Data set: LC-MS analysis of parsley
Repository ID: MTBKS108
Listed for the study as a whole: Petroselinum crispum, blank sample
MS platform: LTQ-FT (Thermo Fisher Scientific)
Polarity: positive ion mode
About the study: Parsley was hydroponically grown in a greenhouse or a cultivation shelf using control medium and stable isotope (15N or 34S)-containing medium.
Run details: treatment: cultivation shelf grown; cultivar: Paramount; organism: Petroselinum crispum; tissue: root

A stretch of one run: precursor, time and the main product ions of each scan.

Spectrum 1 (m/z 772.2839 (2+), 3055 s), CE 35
S, >33%: 874.4086,873.5306,872.9026,737.3571,709.0438. M, 8-33%: 755.6331,754.3510,447.3862,740.3594,520.0846.

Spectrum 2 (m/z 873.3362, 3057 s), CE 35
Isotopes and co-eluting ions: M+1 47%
S, >33%: 744.2864,726.3141,855.3776,597.2892. M, 8-33%: 453.2637,615.2649,708.4069,582.3919,579.3146,419.2760.

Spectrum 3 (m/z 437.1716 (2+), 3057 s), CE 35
S, >33%: 428.3242. M, 8-33%: 363.8331,582.2132. W, <8%: 144.9769,274.1694,405.9187,583.2106,453.1856,390.6991.

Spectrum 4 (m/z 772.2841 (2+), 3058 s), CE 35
S, >33%: 754.3145,520.1951,742.6305. M, 8-33%: 271.4409,624.6082,411.9903,599.3386,608.2880,645.3840,272.1796.

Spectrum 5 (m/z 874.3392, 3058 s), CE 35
S, >33%: 744.2927,726.2968,855.3908. M, 8-33%: 597.3257,453.2547,615.2365,582.2834,579.3495,708.3249. W, <8%: 419.2880.

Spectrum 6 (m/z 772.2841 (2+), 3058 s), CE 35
S, >33%: 873.4779,726.1458,754.2770,625.1705,755.4118. M, 8-33%: 1218.7979,643.1541,652.2621,520.1851,709.4351.

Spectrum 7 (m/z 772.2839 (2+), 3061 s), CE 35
S, >33%: 754.3625,520.2314,709.2925,643.0895,601.7496,749.9818,519.2861. M, 8-33%: 710.5171,280.9304,538.3325.

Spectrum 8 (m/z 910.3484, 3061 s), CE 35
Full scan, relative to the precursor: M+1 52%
S, >33%: 604.2487,782.5893,892.9911. M, 8-33%: 870.5581,893.8260,531.2401,874.5465,638.2618,812.4511,339.1507.

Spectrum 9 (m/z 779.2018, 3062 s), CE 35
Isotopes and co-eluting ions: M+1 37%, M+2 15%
S, >33%: 519.1648,271.0911. M, 8-33%: 433.2126. W, <8%: 531.3594,693.2447,520.2458,475.2568,272.1897,501.2003.

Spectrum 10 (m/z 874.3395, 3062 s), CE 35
S, >33%: 744.2961,726.2812,855.4210,597.3231. M, 8-33%: 453.2446,615.2324,582.3210,745.2630,579.3994,708.3127.

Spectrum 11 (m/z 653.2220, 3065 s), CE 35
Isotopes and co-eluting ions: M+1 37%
S, >33%: 323.2205,313.0890,295.1729,325.2623,623.3525,311.2134. M, 8-33%: 271.1310,401.2930,272.1018,291.2407.

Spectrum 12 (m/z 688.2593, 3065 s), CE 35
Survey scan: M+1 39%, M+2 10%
S, >33%: 653.1663. M, 8-33%: 652.3220,623.1676,325.2143,540.3655. W, <8%: 313.0493,558.2673,669.5236,542.3668,511.5334.

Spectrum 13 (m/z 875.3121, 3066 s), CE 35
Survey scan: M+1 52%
S, >33%: 745.3445,727.3289,856.4869,746.4406. M, 8-33%: 598.3909,857.4294,728.4875,616.3923,744.4496,599.5230.

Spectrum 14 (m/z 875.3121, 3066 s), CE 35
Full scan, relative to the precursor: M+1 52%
S, >33%: 746.3474,728.3416,857.4307. M, 8-33%: 599.3892,745.5831,747.3752,455.3463,858.4293,727.4126,583.9588.

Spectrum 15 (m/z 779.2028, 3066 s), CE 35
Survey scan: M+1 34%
S, >33%: 519.1466,271.0915. M, 8-33%: 433.1019. W, <8%: 531.3291,475.2604,693.2562,761.2880,313.1194.

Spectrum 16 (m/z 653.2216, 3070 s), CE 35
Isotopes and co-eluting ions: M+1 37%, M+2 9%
S, >33%: 323.2037,313.1257,623.2593,295.1641,325.2487,311.1725,271.0882. M, 8-33%: 272.0864,520.1965,291.1510.

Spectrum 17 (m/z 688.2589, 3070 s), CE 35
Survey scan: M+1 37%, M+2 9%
S, >33%: 653.0917. M, 8-33%: 623.1166,652.3279,323.0129,311.1100,558.6678,325.2692. W, <8%: 291.1634,669.3802,313.3013.

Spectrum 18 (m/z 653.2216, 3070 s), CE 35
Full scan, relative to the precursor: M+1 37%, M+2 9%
S, >33%: 323.1585,623.1279,313.0682,325.2791,311.2307,295.1590. M, 8-33%: 617.2797,605.2206,291.2200,401.2832.

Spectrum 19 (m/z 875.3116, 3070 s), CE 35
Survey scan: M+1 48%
S, >33%: 745.3521,727.4056,856.5077,746.4435,744.4526. M, 8-33%: 598.2755,857.5482,728.4839,616.3982,454.2621.

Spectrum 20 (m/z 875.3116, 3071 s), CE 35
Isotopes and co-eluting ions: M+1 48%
S, >33%: 746.3691,857.3987,728.4723,599.3710. M, 8-33%: 617.3641,747.3969,745.6406,858.4825,729.5060,710.3568.

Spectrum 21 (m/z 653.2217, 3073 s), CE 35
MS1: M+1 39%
S, >33%: 323.1953,313.1390,623.1088,325.2504,311.1264,295.1938. M, 8-33%: 272.1384,520.2050,271.0663,291.2130.

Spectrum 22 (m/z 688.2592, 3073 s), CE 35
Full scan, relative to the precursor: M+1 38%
S, >33%: 389.1957,656.2866,652.7189,602.6970,541.3603,511.3923,566.3989,643.6292,556.5945,558.6141.

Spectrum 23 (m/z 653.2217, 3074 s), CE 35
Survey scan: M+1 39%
S, >33%: 323.1379,313.0206,623.1258,311.1143,295.1707,325.1829. M, 8-33%: 635.2715,291.1713,271.0923,605.1434.

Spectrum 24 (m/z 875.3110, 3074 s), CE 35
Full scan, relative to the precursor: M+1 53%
S, >33%: 745.3295,856.3942,727.3515,857.5582,744.4113,746.3881. M, 8-33%: 598.2505,728.3841,726.3377,616.2820.

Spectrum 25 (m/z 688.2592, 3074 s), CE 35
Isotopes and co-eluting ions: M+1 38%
S, >33%: 672.5306,533.3069. M, 8-33%: 389.3729,526.3575,670.7615,543.3581,671.8119,652.5025,653.1843,654.1926.

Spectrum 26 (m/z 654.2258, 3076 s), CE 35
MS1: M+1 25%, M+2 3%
S, >33%: 323.1794,623.1247,313.0442,325.2033,311.2465,295.1799. M, 8-33%: 271.0685,401.1972,521.3146,291.1677.

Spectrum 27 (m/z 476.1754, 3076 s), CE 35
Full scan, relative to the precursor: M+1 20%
S, >33%: 211.0670. M, 8-33%: 319.1927,170.0582,459.0228,441.1894,179.0171. W, <8%: 405.1216,423.1064,155.0334,266.1087.

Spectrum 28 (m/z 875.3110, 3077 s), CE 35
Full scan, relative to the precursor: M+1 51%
S, >33%: 746.3752,857.5621,728.3109,729.5289,745.4573. M, 8-33%: 747.4177,599.3908,858.5777,455.3105,617.3383.

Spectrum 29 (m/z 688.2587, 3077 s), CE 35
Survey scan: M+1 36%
S, >33%: 672.4518,671.3510,533.2579,543.5206,652.9366,670.1881,559.2424,389.2872,526.4696. M, 8-33%: 541.5265.

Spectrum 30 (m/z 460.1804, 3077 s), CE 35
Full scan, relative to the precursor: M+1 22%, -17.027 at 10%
S, >33%: 219.0643,407.0393,195.0932,261.0964,303.1472. M, 8-33%: 425.0328,442.8543,389.1206,285.1988,237.0809.

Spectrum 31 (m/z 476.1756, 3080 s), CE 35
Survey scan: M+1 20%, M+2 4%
S, >33%: 211.0259. M, 8-33%: 319.2027,170.0864,459.1352,441.1991,405.1530,179.1138. W, <8%: 423.1777,155.0403,440.4985.

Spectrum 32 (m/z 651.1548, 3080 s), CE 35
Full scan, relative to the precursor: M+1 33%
S, >33%: 271.0752,519.1309. W, <8%: 565.1433,433.1061,475.2570,403.2108.

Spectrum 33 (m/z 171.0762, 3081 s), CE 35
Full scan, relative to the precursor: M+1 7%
S, >33%: 129.9334,89.0414,153.0149,126.0751. M, 8-33%: 154.0589,143.0822,156.0584,129.1649,125.1035. W, <8%: 72.0311.

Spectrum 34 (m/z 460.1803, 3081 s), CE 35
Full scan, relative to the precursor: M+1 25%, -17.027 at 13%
S, >33%: 219.0692,195.1372,261.0995,407.1831,303.0936. M, 8-33%: 425.1649,442.9878,389.0347,285.1195,178.1318.

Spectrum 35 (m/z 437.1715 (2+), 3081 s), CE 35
S, >33%: 428.2120,362.8544,363.6881. M, 8-33%: 427.3587,398.8551,371.8126,308.1407,564.2424,582.3598. W, <8%: 565.3317.

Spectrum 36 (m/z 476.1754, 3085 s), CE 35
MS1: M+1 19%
S, >33%: 211.0963. M, 8-33%: 319.0804,169.9670,441.0615,459.2187,423.0608. W, <8%: 179.0553,405.2603,154.9966,458.3409.

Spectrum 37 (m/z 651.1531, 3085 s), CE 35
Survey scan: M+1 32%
S, >33%: 271.0845,519.1780. W, <8%: 433.2058,565.3027,475.3323.

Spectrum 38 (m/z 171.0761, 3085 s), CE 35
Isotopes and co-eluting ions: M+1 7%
S, >33%: 129.9560,88.9937,152.9986. M, 8-33%: 126.0880,154.0187,143.0937,156.0302,128.9294. W, <8%: 109.0872,71.9945.

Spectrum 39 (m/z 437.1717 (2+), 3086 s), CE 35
S, >33%: 428.2623,362.8482,363.7542. M, 8-33%: 308.1565,398.8715,371.8174,427.4096,582.2214,564.2911. W, <8%: 145.0782.

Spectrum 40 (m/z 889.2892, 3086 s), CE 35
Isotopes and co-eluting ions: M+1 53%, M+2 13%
S, >33%: 760.3275,871.5986,870.6732,759.2442,741.5310. M, 8-33%: 742.3949,301.0524,724.3434,550.3465,827.2837.

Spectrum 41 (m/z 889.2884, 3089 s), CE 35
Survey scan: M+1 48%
S, >33%: 871.5159,742.3845,870.3400,760.4103. M, 8-33%: 613.4839,581.5102,845.5557,723.4913,595.4099,809.3062.

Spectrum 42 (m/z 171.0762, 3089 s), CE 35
S, >33%: 129.9625,152.9889,88.9968. M, 8-33%: 125.9772,154.0159,143.0378,109.0180. W, <8%: 128.9560,125.1618,156.0802.

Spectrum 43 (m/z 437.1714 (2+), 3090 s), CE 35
S, >33%: 428.1123,362.9162. M, 8-33%: 363.7688,371.8658,308.1398,398.9227,564.2843,582.3547. W, <8%: 414.3505,372.7813.

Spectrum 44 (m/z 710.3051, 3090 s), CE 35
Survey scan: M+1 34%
S, >33%: 552.3962,693.3232,692.2899,666.4675. M, 8-33%: 635.3499,674.4298,648.5491,649.3960,520.3857,564.3033.

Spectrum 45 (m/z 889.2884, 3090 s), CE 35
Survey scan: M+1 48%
S, >33%: 760.3089,871.4212,742.4278,872.4758. M, 8-33%: 613.3716,743.3360,761.4871,724.1655,595.5712,859.3076.

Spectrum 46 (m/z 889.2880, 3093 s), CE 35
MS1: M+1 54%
S, >33%: 870.5136,871.4816,760.4491,759.3632,742.4648. M, 8-33%: 549.2151,550.2725,844.7992,781.4872,807.5314.

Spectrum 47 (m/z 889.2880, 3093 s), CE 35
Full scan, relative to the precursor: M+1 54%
S, >33%: 871.4731,742.3074,872.4113,760.3932. M, 8-33%: 853.6641,858.7482,631.2823,613.2466,761.4390,861.4926.

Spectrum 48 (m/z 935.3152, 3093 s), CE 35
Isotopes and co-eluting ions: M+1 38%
S, >33%: 271.1409,433.0909,889.2399. M, 8-33%: 727.2119,773.0861,709.2477,457.1066,853.1428,787.4481,917.5937.

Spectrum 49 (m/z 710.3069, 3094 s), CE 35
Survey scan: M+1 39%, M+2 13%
S, >33%: 693.3278,666.3823,552.3200,649.5353,635.4468,520.3621. M, 8-33%: 692.1653,564.4088,648.4700,674.3125.

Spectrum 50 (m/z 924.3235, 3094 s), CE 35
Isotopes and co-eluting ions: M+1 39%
S, >33%: 809.3737,905.5838,906.5512,795.5552,880.4023,871.8350,792.2909,562.2014,563.1309,777.4732.

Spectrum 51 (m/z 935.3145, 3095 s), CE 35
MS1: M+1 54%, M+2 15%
S, >33%: 271.1223,889.2322,433.0641,727.2686. M, 8-33%: 773.1744,691.1630,709.1626,916.4915,871.4343,439.2585.

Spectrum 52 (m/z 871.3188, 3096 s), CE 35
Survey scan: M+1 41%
S, >33%: 742.3442,724.3041,827.3672,853.5755. M, 8-33%: 564.3216,563.3433,796.5071,741.5436,698.4294,809.4380.

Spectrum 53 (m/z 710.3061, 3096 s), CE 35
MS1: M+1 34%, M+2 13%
S, >33%: 693.4561,666.4804,649.4429,692.5583,552.4066. M, 8-33%: 520.4124,635.3249,648.4254,674.3368,665.5750.

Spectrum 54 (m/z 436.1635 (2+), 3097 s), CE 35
S, >33%: 362.7885,308.0825,398.8000,371.8120,564.2520. M, 8-33%: 427.4274,397.9173,414.2021,742.2286,417.3272.

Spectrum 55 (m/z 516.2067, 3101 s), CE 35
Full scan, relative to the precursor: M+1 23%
S, >33%: 205.1225. M, 8-33%: 498.4000. W, <8%: 497.4477,294.9667,365.9032,187.0564.

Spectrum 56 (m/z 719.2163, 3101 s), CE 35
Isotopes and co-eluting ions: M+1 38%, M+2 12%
S, >33%: 271.0622,433.1257. M, 8-33%: 557.2582.

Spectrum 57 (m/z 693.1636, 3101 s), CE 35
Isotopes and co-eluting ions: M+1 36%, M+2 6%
S, >33%: 271.1597,519.1656. M, 8-33%: 607.2541. W, <8%: 475.2325,675.2889,649.3454,433.1321,674.5872,313.2219,501.1514.

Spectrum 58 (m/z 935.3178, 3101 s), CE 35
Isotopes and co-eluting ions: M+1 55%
S, >33%: 271.0815,433.1753,889.4047,727.3137. M, 8-33%: 773.1174,436.2919,871.2491,313.1948,806.4662,457.1520.

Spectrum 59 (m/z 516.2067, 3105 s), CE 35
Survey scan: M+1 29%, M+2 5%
S, >33%: 205.0295. W, <8%: 498.5400,497.5828,294.9130,187.1205,365.7932,258.8477.

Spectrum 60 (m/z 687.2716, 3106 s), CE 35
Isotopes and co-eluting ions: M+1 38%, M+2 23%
S, >33%: 669.1802,540.3576. M, 8-33%: 625.2532,558.2546,496.3780,607.4825,651.2622. W, <8%: 478.4470,453.1821,522.3852.
